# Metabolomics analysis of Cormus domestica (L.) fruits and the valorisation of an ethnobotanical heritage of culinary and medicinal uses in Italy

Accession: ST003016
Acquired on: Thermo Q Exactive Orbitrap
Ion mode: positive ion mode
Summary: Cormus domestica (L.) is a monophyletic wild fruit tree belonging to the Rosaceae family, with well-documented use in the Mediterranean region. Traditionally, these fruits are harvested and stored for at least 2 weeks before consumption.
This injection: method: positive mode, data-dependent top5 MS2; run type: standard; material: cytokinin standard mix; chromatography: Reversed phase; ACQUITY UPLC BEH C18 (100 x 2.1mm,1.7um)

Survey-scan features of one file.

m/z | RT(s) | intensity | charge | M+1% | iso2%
297.2788 | 212 | 1.5e5 | - | - | -
100.0392 | 212 | 1.3e5 | - | - | -
97.0396 | 212 | 1.2e5 | - | - | -
113.0596 | 213 | 8.6e5 | - | - | -
239.1487 | 213 | 4.2e5 | - | - | -
153.0520 | 213 | 4.2e5 | - | - | -
139.0389 | 213 | 3.7e5 | - | - | -
284.2067 | 213 | 2.6e5 | - | - | -
80.9478 | 213 | 1.6e5 | - | - | -
235.1692 | 213 | 1.4e5 | - | - | -
265.2525 | 213 | 1.4e5 | - | - | -
139.9239 | 213 | 1.4e5 | - | - | -
163.9559 | 213 | 1.4e5 | - | - | -
160.1331 | 213 | 1.3e5 | - | - | -
112.0756 | 213 | 1.1e5 | - | - | -
261.1307 | 213 | 6.4e5 | - | - | -
199.0575 | 213 | 4.8e5 | - | - | -
174.1488 | 213 | 3.0e5 | - | - | -
243.0475 | 213 | 3.0e5 | - | - | -
135.1167 | 213 | 1.8e5 | - | - | -
304.2612 | 213 | 1.6e5 | - | - | -
284.2948 | 213 | 1.5e5 | - | - | -
256.1753 | 213 | 1.3e5 | - | - | -
288.9896 | 213 | 1.3e5 | - | - | -
200.1644 | 213 | 1.2e5 | - | - | -
106.0862 | 213 | 1.2e5 | - | - | -
168.1019 | 213 | 1.1e5 | - | - | -
197.1535 | 214 | 1.1e5 | - | - | -
90.0549 | 214 | 1.1e5 | - | - | -
157.0496 | 215 | 2.3e5 | - | - | -
139.0502 | 215 | 1.4e5 | - | - | -
185.1283 | 216 | 1.1e5 | - | - | -
155.0340 | 217 | 1.2e5 | - | - | -
211.1299 | 218 | 1.7e5 | - | - | -
158.0811 | 218 | 1.4e5 | - | - | -
105.9711 | 218 | 1.2e5 | - | - | -
185.1175 | 218 | 1.6e5 | - | - | -
133.0647 | 218 | 1.2e5 | - | - | -
210.1126 | 218 | 1.2e5 | - | - | -
216.1232 | 218 | 1.1e5 | - | - | -
289.0893 | 219 | 2.9e5 | - | - | -
98.9611 | 219 | 1.8e5 | - | - | -
155.0814 | 219 | 1.4e5 | - | - | -
228.1594 | 219 | 1.3e5 | - | - | -
146.9740 | 219 | 1.1e5 | - | - | -
172.9879 | 219 | 1.0e5 | - | - | -
275.1100 | 220 | 3.4e5 | - | - | -
241.1045 | 220 | 1.1e5 | - | - | -
149.0960 | 220 | 1.0e5 | - | - | -
143.0337 | 221 | 9.7e5 | - | - | -
160.0967 | 221 | 1.4e5 | - | - | -
148.1119 | 221 | 1.4e5 | - | - | -
96.9533 | 221 | 1.3e5 | - | - | -
130.1538 | 221 | 1.2e5 | - | - | -
154.0497 | 221 | 1.2e5 | - | - | -
256.1905 | 221 | 1.1e5 | - | - | -
79.0753 | 222 | 1.7e5 | - | - | -
215.0885 | 222 | 1.6e5 | - | - | -
414.2696 | 223 | 1.7e5 | - | - | -
139.0502 | 223 | 1.3e5 | - | - | -
245.0995 | 224 | 1.4e5 | - | - | -
143.0337 | 225 | 9.0e5 | - | - | -
125.0708 | 225 | 1.5e5 | - | - | -
184.0896 | 225 | 1.4e5 | - | - | -
158.0963 | 226 | 2.5e5 | - | - | -
170.1174 | 226 | 1.5e5 | - | - | -
160.1331 | 226 | 1.2e5 | - | - | -
171.0653 | 227 | 2.2e5 | - | - | -
227.0886 | 227 | 1.6e5 | - | - | -
207.0988 | 227 | 1.3e5 | - | - | -
297.2788 | 227 | 1.1e5 | - | - | -
229.0681 | 227 | 1.6e5 | - | - | -
157.0859 | 227 | 1.5e5 | - | - | -
205.0831 | 227 | 1.4e5 | - | - | -
70.9803 | 227 | 1.2e5 | - | - | -
169.0497 | 227 | 1.2e5 | - | - | -
171.9889 | 229 | 1.5e5 | - | - | -
110.0086 | 229 | 1.3e5 | - | - | -
109.9586 | 229 | 1.1e5 | - | - | -
156.0420 | 230 | 6.1e5 | - | - | -
337.1630 | 230 | 4.2e5 | - | - | -
125.9861 | 231 | 1.1e6 | - | - | -
227.1752 | 231 | 1.6e5 | - | - | -
130.1539 | 232 | 1.6e5 | - | - | -
143.0337 | 233 | 9.9e5 | - | - | -
164.1200 | 233 | 2.5e5 | - | - | -
159.1016 | 233 | 1.4e5 | - | - | -
165.9847 | 233 | 1.4e5 | - | - | -
113.0708 | 233 | 1.3e5 | - | - | -
201.1093 | 234 | 3.1e5 | - | - | -
154.9555 | 234 | 2.9e5 | - | - | -
153.0337 | 235 | 1.4e6 | - | - | -
172.0325 | 235 | 8.0e5 | - | - | -
333.1154 | 235 | 7.7e5 | - | - | -
171.0333 | 235 | 7.6e5 | - | - | -
148.9758 | 235 | 6.2e5 | - | - | -
127.0752 | 235 | 5.6e5 | - | - | -
138.0912 | 235 | 2.3e5 | - | - | -
356.1913 | 235 | 2.2e5 | - | - | -
130.9235 | 235 | 2.2e5 | - | - | -
